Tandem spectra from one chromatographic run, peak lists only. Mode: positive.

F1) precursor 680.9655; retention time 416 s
m/z 133.092(1.00);247.218(0.82);291.246(0.60);177.121(0.59);89.064(0.55);677.477(0.49);451.253(0.43);144.084(0.42);365.154(0.41);407.224(0.35);678.483(0.31);166.099(0.30);495.280(0.27);121.071(0.27)

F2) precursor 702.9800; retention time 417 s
m/z 133.092(1.00);247.218(0.71);177.121(0.57);291.246(0.53);89.064(0.53);144.084(0.37);166.098(0.37);451.252(0.34);407.224(0.29);121.070(0.27);495.280(0.19);188.112(0.19);147.088(0.19);221.149(0.19)

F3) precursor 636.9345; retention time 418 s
m/z 133.092(1.00);633.447(0.81);247.217(0.79);177.120(0.61);89.064(0.56);291.245(0.47);634.451(0.46);451.250(0.42);144.084(0.41);407.223(0.36);121.070(0.34);166.099(0.33);495.280(0.28);147.086(0.26)

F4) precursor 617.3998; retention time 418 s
m/z 617.400(1.00);614.389(0.08);614.892(0.04);133.092(0.04);247.217(0.03);615.394(0.03);89.064(0.03);451.251(0.03);177.120(0.02);144.084(0.02);291.245(0.02);407.222(0.02);540.031(0.02);166.098(0.02)

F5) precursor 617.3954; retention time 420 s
m/z 617.396(1.00);614.387(0.06);614.889(0.05);540.026(0.04);247.215(0.04);133.091(0.04);615.391(0.04);89.063(0.03);144.083(0.03);177.119(0.03);451.248(0.02);291.244(0.02);615.056(0.02);614.720(0.02)

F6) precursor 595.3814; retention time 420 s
m/z 595.382(1.00);592.372(0.08);592.874(0.06);133.091(0.05);247.215(0.04);89.063(0.03);177.119(0.03);407.221(0.03);593.379(0.03);451.247(0.03);144.083(0.02);121.069(0.02);291.243(0.02);166.097(0.02)

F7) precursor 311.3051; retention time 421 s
m/z 109.105(1.00);95.089(0.88);81.074(0.71);123.121(0.67);149.066(0.36);137.137(0.34);149.137(0.30);83.089(0.22);135.122(0.21);163.153(0.21);69.073(0.20);107.090(0.18);97.105(0.18);93.073(0.17)

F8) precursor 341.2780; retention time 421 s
m/z 341.278(1.00);163.081(0.13);264.278(0.11);105.037(0.11);339.231(0.04);265.281(0.03);95.090(0.02);252.280(0.01);251.096(0.01);107.088(0.01);339.119(0.01);123.120(0.01);81.074(0.01);105.072(0.01)

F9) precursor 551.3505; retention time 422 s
m/z 551.351(1.00);548.344(0.10);133.091(0.07);548.845(0.06);549.352(0.05);89.063(0.04);177.119(0.04);407.219(0.03);247.215(0.03);451.245(0.02);121.069(0.02);291.243(0.02);495.272(0.02);144.081(0.02)

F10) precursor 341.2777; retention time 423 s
m/z 341.278(1.00);264.277(0.21);163.080(0.13);105.037(0.09);265.283(0.04);339.229(0.03);252.278(0.03);107.090(0.01);95.087(0.01);109.106(0.01);164.084(0.01);121.106(0.01);282.293(0.01);339.124(0.01)

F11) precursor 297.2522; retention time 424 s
m/z 183.144(1.00);169.164(0.33);95.089(0.28);153.133(0.25);135.121(0.18);81.073(0.16);251.244(0.16);109.104(0.15);93.073(0.14);107.090(0.12);121.104(0.12);184.148(0.10);83.089(0.09);79.058(0.07)

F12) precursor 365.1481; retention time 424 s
m/z 365.149(1.00);362.745(0.10);105.039(0.09);327.197(0.07);243.107(0.07);215.028(0.05);341.214(0.05);241.222(0.04);147.120(0.04);363.253(0.04);149.066(0.04);95.091(0.04);121.106(0.03);309.174(0.03)

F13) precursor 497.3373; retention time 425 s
m/z 497.338(1.00);494.329(0.11);495.324(0.10);494.830(0.10);241.225(0.09);449.273(0.07);89.063(0.05);155.015(0.05);133.090(0.05);177.118(0.03);431.258(0.02);251.089(0.02);144.082(0.02);289.173(0.01)

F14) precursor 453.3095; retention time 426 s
m/z 453.310(1.00);450.301(0.24);450.804(0.17);241.223(0.10);451.306(0.08);133.090(0.06);89.063(0.04);242.227(0.03);275.120(0.03);177.117(0.03);428.787(0.03);277.105(0.03);251.088(0.03);353.208(0.02)

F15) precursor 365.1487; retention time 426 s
m/z 365.150(1.00);362.745(0.23);207.060(0.12);233.082(0.11);251.093(0.11);362.243(0.10);277.107(0.09);363.254(0.08);359.276(0.08);341.261(0.07);243.107(0.06);89.062(0.06);133.088(0.05);339.233(0.05)

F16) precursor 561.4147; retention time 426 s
m/z 561.417(1.00);133.091(0.03);559.362(0.03);558.355(0.02);559.399(0.02);89.062(0.02);177.118(0.02);144.082(0.01);166.097(0.01);558.858(0.01);221.144(0.01);333.198(0.01);188.110(0.01);289.172(0.01)

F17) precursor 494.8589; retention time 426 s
m/z 241.224(1.00);133.090(0.71);89.063(0.69);155.016(0.43);177.117(0.35);479.382(0.24);144.081(0.21);493.322(0.20);221.146(0.19);493.259(0.19);166.095(0.18);375.215(0.18);333.201(0.17);85.105(0.17)

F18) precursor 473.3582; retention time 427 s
m/z 473.363(1.00);133.091(0.02);471.346(0.02);471.311(0.01);89.063(0.01);177.119(0.01);339.234(0.01);277.105(0.01);165.097(0.01)

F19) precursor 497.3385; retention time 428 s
m/z 497.339(1.00);494.329(0.11);494.831(0.09);495.328(0.07);241.224(0.06);133.090(0.05);89.063(0.04);177.119(0.03);155.017(0.02);144.083(0.02);333.201(0.01);85.105(0.01);251.088(0.01);166.097(0.01)

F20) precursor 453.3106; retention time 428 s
m/z 453.310(1.00);450.302(0.29);450.805(0.19);451.304(0.06);89.064(0.06);241.225(0.05);133.091(0.04);251.088(0.03);428.286(0.02);233.077(0.02);275.119(0.02);277.109(0.02);85.103(0.02);177.118(0.02)

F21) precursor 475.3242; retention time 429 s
m/z 473.362(1.00);475.325(0.77);472.316(0.14);472.818(0.10);133.091(0.04)

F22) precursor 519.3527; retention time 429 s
m/z 519.353(1.00);517.390(0.60);516.344(0.10);516.846(0.05);133.091(0.04);89.063(0.03);177.118(0.03)

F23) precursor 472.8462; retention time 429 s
m/z 133.091(1.00);89.064(0.81);177.118(0.60);471.314(0.47);251.090(0.46);85.106(0.26);289.170(0.26);144.081(0.25);339.231(0.25);277.105(0.25);450.300(0.24);357.242(0.24);71.089(0.20);333.203(0.19)

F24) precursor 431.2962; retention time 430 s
m/z 429.334(1.00);431.297(0.28);428.790(0.16);428.287(0.16)

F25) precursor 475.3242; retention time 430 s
m/z 475.325(1.00);473.362(0.84);472.316(0.20);472.817(0.14);133.090(0.04);89.064(0.04)

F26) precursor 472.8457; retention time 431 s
m/z 133.090(1.00);89.063(0.69);471.345(0.56);177.118(0.46);251.089(0.29);339.233(0.27);289.173(0.26);450.302(0.26);85.105(0.20);357.244(0.19);277.105(0.19);333.198(0.19);144.082(0.18);233.077(0.17)

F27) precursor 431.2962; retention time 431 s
m/z 429.335(1.00);431.296(0.39);428.287(0.30);428.790(0.27);251.090(0.05)

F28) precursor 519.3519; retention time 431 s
m/z 519.353(1.00);517.390(0.41);516.343(0.10);516.847(0.08);133.091(0.04);89.064(0.03);177.118(0.02);144.082(0.02)

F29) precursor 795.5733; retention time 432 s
m/z 795.574(1.00);793.556(0.01)

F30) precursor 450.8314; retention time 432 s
m/z 133.090(1.00);277.105(0.86);89.063(0.85);251.090(0.84);428.285(0.73);177.119(0.65);241.223(0.39);432.329(0.38);71.089(0.36);207.061(0.35);233.079(0.35);428.785(0.34);321.134(0.27);333.198(0.26)

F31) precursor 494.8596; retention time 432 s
m/z 133.090(1.00);89.063(0.95);177.119(0.44);144.082(0.41);241.225(0.33);333.198(0.27);289.174(0.26);251.088(0.21);472.317(0.20);166.097(0.19);85.105(0.16);277.107(0.16);493.352(0.14);375.212(0.14)

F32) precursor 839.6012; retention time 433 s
m/z 839.602(1.00);837.587(0.01);133.091(0.01);836.651(0.01);177.118(0.01)

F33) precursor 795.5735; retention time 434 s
m/z 795.574(1.00);133.091(0.01)

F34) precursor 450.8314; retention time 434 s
m/z 133.091(1.00);277.106(0.75);89.063(0.70);428.287(0.57);251.090(0.54);85.104(0.50);177.120(0.49);166.093(0.49);120.085(0.42);207.062(0.40);233.076(0.39);428.790(0.34);333.199(0.27);321.138(0.22)

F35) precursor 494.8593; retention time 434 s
m/z 133.091(1.00);89.063(0.69);177.118(0.59);289.173(0.27);241.226(0.25);493.329(0.21);251.089(0.21);144.084(0.20);85.104(0.19);155.015(0.19);472.318(0.18);340.232(0.18);277.105(0.17);333.199(0.16)

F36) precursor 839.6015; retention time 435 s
m/z 839.602(1.00);837.585(0.02);133.090(0.01);836.655(0.01)

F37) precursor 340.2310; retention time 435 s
m/z 340.233(1.00);251.090(0.29);277.105(0.20);233.078(0.17);207.061(0.15);318.218(0.14);321.133(0.09);105.038(0.08);163.080(0.08);163.034(0.08);161.071(0.07);183.084(0.05);189.049(0.05);227.113(0.05)

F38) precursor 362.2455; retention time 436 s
m/z 362.246(1.00);251.089(0.17);277.106(0.13);207.061(0.12);340.231(0.11);233.077(0.10);163.034(0.07);189.051(0.06);321.132(0.06);161.072(0.05);340.733(0.05);181.043(0.04);249.126(0.04);183.083(0.03)

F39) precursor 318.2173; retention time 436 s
m/z 318.217(1.00);251.090(0.35);207.061(0.24);277.105(0.23);233.078(0.19);163.034(0.16);161.071(0.15);181.044(0.13);205.097(0.11);183.084(0.10);296.203(0.10);149.066(0.09);189.049(0.09);227.114(0.09)

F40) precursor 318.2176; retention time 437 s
m/z 318.218(1.00);251.089(0.35);277.105(0.28);233.079(0.27);207.062(0.21);163.033(0.14);161.070(0.12);205.099(0.12);189.050(0.12);296.203(0.11);149.065(0.10);183.085(0.10);227.113(0.09);181.044(0.07)

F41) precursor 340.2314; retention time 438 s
m/z 340.232(1.00);251.089(0.32);277.106(0.20);207.062(0.19);233.078(0.15);318.217(0.14);321.134(0.09);183.085(0.09);189.051(0.09);163.033(0.08);161.071(0.08);105.038(0.08);227.113(0.08);205.097(0.07)

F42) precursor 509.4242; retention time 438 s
m/z 133.091(1.00);89.063(0.79);177.118(0.41);85.104(0.18);274.190(0.15);362.247(0.14);333.200(0.13);507.342(0.12);318.216(0.11);289.173(0.11);71.089(0.11);296.206(0.10);475.326(0.09);251.089(0.09)

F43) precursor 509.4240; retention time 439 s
m/z 133.091(1.00);89.063(0.87);177.119(0.28);85.105(0.21);362.245(0.13);327.213(0.13);318.216(0.12);251.089(0.11);274.189(0.11);507.353(0.09);207.061(0.09);296.202(0.09);134.094(0.09);221.147(0.08)

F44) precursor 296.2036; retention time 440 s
m/z 296.204(1.00);251.089(0.55);207.062(0.51);277.106(0.48);233.079(0.41);161.071(0.34);183.084(0.32);163.033(0.25);181.045(0.25);205.099(0.24);189.050(0.22);145.022(0.15);139.057(0.14);274.191(0.12)

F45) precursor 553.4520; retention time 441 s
m/z 133.091(1.00);89.063(0.70);177.118(0.43);85.105(0.16);551.378(0.15);296.204(0.14);318.218(0.13);340.230(0.12);504.346(0.10);362.248(0.10);371.239(0.10);183.217(0.08);134.094(0.08);318.719(0.08)

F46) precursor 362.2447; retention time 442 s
m/z 362.246(1.00);251.089(0.21);277.106(0.18);233.079(0.17);207.061(0.16);340.232(0.14);163.034(0.09);321.134(0.08);181.044(0.07);183.086(0.06);189.050(0.05);161.071(0.05);271.143(0.05);225.072(0.04)

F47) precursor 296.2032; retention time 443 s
m/z 296.204(1.00);251.089(0.52);207.061(0.45);277.105(0.38);233.078(0.33);163.034(0.30);161.071(0.26);183.084(0.25);189.049(0.23);205.098(0.17);139.058(0.16);225.071(0.12);181.045(0.12);274.189(0.12)

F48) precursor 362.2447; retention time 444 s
m/z 362.246(1.00);251.089(0.24);277.106(0.18);233.077(0.15);207.061(0.15);340.231(0.12);181.045(0.08);321.134(0.08);163.033(0.08);161.071(0.07);189.050(0.07);183.084(0.05);249.126(0.05);340.733(0.05)

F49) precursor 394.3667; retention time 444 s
m/z 89.063(1.00);133.090(0.80);195.132(0.77);85.105(0.40);71.089(0.28);151.102(0.24);230.162(0.23);377.342(0.21);177.119(0.16);355.226(0.14);391.770(0.14);107.073(0.11);217.154(0.10);233.075(0.09)

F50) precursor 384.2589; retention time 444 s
m/z 384.260(1.00);251.090(0.19);362.245(0.13);277.105(0.13);233.078(0.11);207.061(0.09);362.746(0.06);321.133(0.06);183.085(0.05);161.071(0.05);365.156(0.05);189.051(0.05);163.034(0.04);181.045(0.04)

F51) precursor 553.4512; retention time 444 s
m/z 133.091(1.00);89.063(0.78);340.231(0.75);177.118(0.34);340.732(0.26);296.202(0.18);318.220(0.16);85.105(0.14);71.089(0.11);183.216(0.11);362.246(0.09);134.093(0.09);341.235(0.08);318.722(0.07)

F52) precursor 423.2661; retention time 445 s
m/z 180.996(1.00);153.000(0.43);162.985(0.33);199.007(0.14);134.989(0.13);182.000(0.05);237.060(0.04)

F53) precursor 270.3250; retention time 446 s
m/z 228.986(1.00);210.975(0.89);192.964(0.48);270.325(0.43);267.040(0.29);257.054(0.27);226.971(0.21);174.953(0.20);208.960(0.19);239.045(0.15);246.996(0.13);244.981(0.12);182.978(0.12);200.991(0.11)

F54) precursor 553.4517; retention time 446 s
m/z 340.232(1.00);133.090(0.94);89.063(0.76);177.118(0.45);340.733(0.44);318.220(0.21);85.105(0.17);296.203(0.16);71.090(0.13);504.347(0.10);117.094(0.09);371.240(0.09);551.373(0.09);318.721(0.09)

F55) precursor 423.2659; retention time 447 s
m/z 180.996(1.00);153.000(0.42);162.985(0.32);199.007(0.14);134.989(0.11);237.061(0.04);181.999(0.04)

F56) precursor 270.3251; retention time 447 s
m/z 228.986(1.00);210.976(0.97);270.325(0.89);192.965(0.60);257.054(0.28);267.041(0.25);226.970(0.25);239.043(0.21);207.062(0.21);174.953(0.20);233.077(0.19);251.088(0.18);182.979(0.16);136.937(0.14)

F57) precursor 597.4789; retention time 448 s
m/z 133.090(1.00);384.261(0.77);89.063(0.68);177.118(0.48);384.763(0.34);531.405(0.23);362.247(0.17);548.378(0.16);85.104(0.16);340.232(0.15);134.094(0.14);183.218(0.14);318.218(0.14);99.121(0.11)

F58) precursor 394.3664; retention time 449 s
m/z 89.063(1.00);195.130(0.89);133.090(0.74);85.105(0.30);151.102(0.27);177.119(0.19);71.089(0.15);230.162(0.14);391.763(0.14);107.074(0.11);196.132(0.10);377.340(0.10);391.268(0.08);251.089(0.07)

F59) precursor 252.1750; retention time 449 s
m/z 161.070(1.00);207.061(0.98);163.033(0.92);181.044(0.65);233.078(0.63);145.022(0.52);189.051(0.48);139.056(0.46);119.006(0.43);100.995(0.37);126.050(0.37);228.987(0.36);148.062(0.32);137.017(0.28)

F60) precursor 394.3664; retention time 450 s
m/z 195.130(1.00);89.062(0.87);133.090(0.81);85.105(0.31);151.100(0.21);177.117(0.20);377.345(0.18);71.089(0.16);230.162(0.12);391.768(0.10);107.074(0.10);392.275(0.09);134.093(0.07);196.133(0.07)

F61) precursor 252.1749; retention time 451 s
m/z 207.061(1.00);161.070(0.88);163.033(0.64);139.056(0.58);181.044(0.55);233.078(0.42);145.021(0.41);126.048(0.39);100.995(0.29);148.062(0.29);119.005(0.25);189.049(0.24);225.073(0.23);252.173(0.20)

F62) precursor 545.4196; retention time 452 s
m/z 545.420(1.00);543.405(0.02);487.377(0.01);503.344(0.01)

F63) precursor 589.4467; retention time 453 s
m/z 589.448(1.00);587.433(0.02);547.371(0.01)

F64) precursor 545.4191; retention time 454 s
m/z 545.419(1.00);543.404(0.02);503.344(0.01);487.374(0.01)

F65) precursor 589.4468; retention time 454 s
m/z 589.447(1.00);587.428(0.02);547.370(0.01);531.399(0.01)

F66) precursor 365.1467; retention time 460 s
m/z 365.147(1.00);362.242(0.15);362.743(0.13);277.106(0.09);363.241(0.08);335.192(0.08);337.212(0.06);163.034(0.06);233.074(0.06);243.105(0.05);207.056(0.05);189.049(0.05)

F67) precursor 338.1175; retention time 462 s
m/z 338.119(1.00);251.086(0.30);207.062(0.21);233.076(0.21);163.033(0.20);277.108(0.18)

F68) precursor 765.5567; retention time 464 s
m/z 765.556(1.00);762.568(0.01);337.114(0.01);763.544(0.01);763.490(0.01)

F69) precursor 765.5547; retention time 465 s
m/z 765.556(1.00);337.114(0.01);762.535(0.01);763.523(0.01);133.089(0.01)

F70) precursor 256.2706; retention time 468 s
m/z 256.270(1.00);88.079(0.11);102.094(0.06);116.110(0.05);251.087(0.05);252.956(0.05)

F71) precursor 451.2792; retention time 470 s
m/z 451.279(1.00);205.165(0.09);229.165(0.09);395.215(0.08);233.159(0.07);133.090(0.07);449.339(0.05);215.150(0.05);89.065(0.05);448.323(0.04);239.156(0.03);247.178(0.03);147.123(0.03);435.343(0.03)

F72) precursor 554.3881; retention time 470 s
m/z 554.388(1.00);551.374(0.04);133.090(0.02);552.392(0.02);551.874(0.01);327.211(0.01);177.117(0.01);454.352(0.01);89.063(0.01);117.092(0.01);552.313(0.01);175.137(0.01);455.359(0.01);523.346(0.01)

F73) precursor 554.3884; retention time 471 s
m/z 554.388(1.00);551.384(0.02);551.876(0.02);552.382(0.01);177.119(0.01);117.093(0.01);175.140(0.01);537.453(0.01);327.211(0.01);89.063(0.01);447.301(0.01);133.087(0.01);493.347(0.01)

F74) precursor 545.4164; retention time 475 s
m/z 545.417(1.00);337.112(0.02);543.399(0.01);447.304(0.01);389.262(0.01);117.094(0.01);505.345(0.01);542.415(0.01);543.349(0.01);313.207(0.01);338.116(0.01)

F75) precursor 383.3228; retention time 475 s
m/z 383.325(1.00);383.254(0.03)

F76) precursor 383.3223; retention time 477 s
m/z 383.322(1.00);159.122(0.04)

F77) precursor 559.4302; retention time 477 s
m/z 559.430(1.00);557.412(0.14);556.404(0.10);555.890(0.03);133.105(0.02);441.331(0.02);517.362(0.02);555.406(0.02);557.290(0.02);247.178(0.01);288.930(0.01)

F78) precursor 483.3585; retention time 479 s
m/z 483.358(1.00);481.376(0.38);480.339(0.11);161.100(0.10);481.280(0.08);133.091(0.05);95.088(0.05);421.318(0.04)

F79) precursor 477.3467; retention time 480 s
m/z 477.348(1.00);363.179(0.19);307.117(0.19);251.051(0.11);475.314(0.10);364.182(0.04);252.057(0.03);308.121(0.03);474.369(0.03)

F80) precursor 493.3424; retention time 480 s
m/z 493.342(1.00);491.346(0.28);449.312(0.26);439.205(0.19);450.316(0.15);449.356(0.06);283.184(0.05);440.210(0.05);490.392(0.04);133.090(0.04);383.140(0.03);441.240(0.03);240.926(0.03);451.318(0.03)

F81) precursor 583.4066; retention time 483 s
m/z 583.409(1.00);133.089(0.05);581.407(0.04);89.063(0.03);177.117(0.03);580.396(0.02);197.234(0.02);267.161(0.01);395.223(0.01);567.458(0.01);580.895(0.01);175.138(0.01);371.248(0.01);117.096(0.01)

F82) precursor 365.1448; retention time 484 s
m/z 365.144(1.00);337.216(0.18);319.204(0.06);355.226(0.05);338.215(0.04);243.106(0.04);163.077(0.04);105.037(0.03)

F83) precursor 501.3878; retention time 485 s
m/z 501.389(1.00);498.287(0.01);499.372(0.01);499.299(0.01);499.351(0.01);442.226(0.01);339.228(0.01)

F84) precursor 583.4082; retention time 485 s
m/z 583.408(1.00);581.419(0.01);117.093(0.01);580.391(0.01);133.089(0.01);89.064(0.01);267.160(0.01);177.117(0.01);389.263(0.01);447.309(0.01);567.456(0.01);505.345(0.01);563.389(0.01)

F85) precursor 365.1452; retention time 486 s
m/z 365.146(1.00);337.213(0.19);243.103(0.06);105.036(0.04);319.203(0.04);90.980(0.03);338.205(0.03);355.228(0.03)

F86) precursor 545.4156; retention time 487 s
m/z 545.416(1.00);337.112(0.06);543.392(0.02);543.348(0.02);542.422(0.01);233.083(0.01);338.114(0.01);542.380(0.01);85.103(0.01);150.133(0.01)

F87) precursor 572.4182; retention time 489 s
m/z 569.417(1.00);570.418(0.52);337.112(0.12);117.094(0.12);505.341(0.10);569.888(0.08);563.388(0.07);447.302(0.07);313.209(0.06);261.112(0.06);365.151(0.05);389.258(0.05);175.133(0.04)

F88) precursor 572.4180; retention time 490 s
m/z 569.415(1.00);570.419(0.36);261.117(0.09);337.108(0.07);505.349(0.06);447.306(0.06);365.144(0.05);117.094(0.05);389.260(0.05);563.391(0.05)

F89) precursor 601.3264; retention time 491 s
m/z 601.327(1.00);315.104(0.40);545.263(0.16);259.040(0.16);527.251(0.15);179.072(0.14);499.255(0.12);471.187(0.09);316.107(0.06);546.266(0.05);501.269(0.05);528.254(0.05);599.426(0.05);443.192(0.04)

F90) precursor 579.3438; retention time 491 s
m/z 263.001(1.00);180.994(0.46);235.005(0.34);244.990(0.17);319.065(0.14);237.059(0.12);199.005(0.10);216.993(0.08);449.205(0.07);264.003(0.07);152.999(0.06);219.007(0.06);162.983(0.06);576.424(0.05)

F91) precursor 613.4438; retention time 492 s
m/z 613.443(1.00);611.429(0.12);610.427(0.06);133.088(0.02);610.377(0.02);591.396(0.02);611.901(0.02);485.362(0.02);561.252(0.02);89.063(0.01);389.181(0.01);305.167(0.01);610.938(0.01)

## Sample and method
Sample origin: Homo sapiens
Acquired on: impact
Method: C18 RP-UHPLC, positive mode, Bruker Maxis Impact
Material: Stool
Project: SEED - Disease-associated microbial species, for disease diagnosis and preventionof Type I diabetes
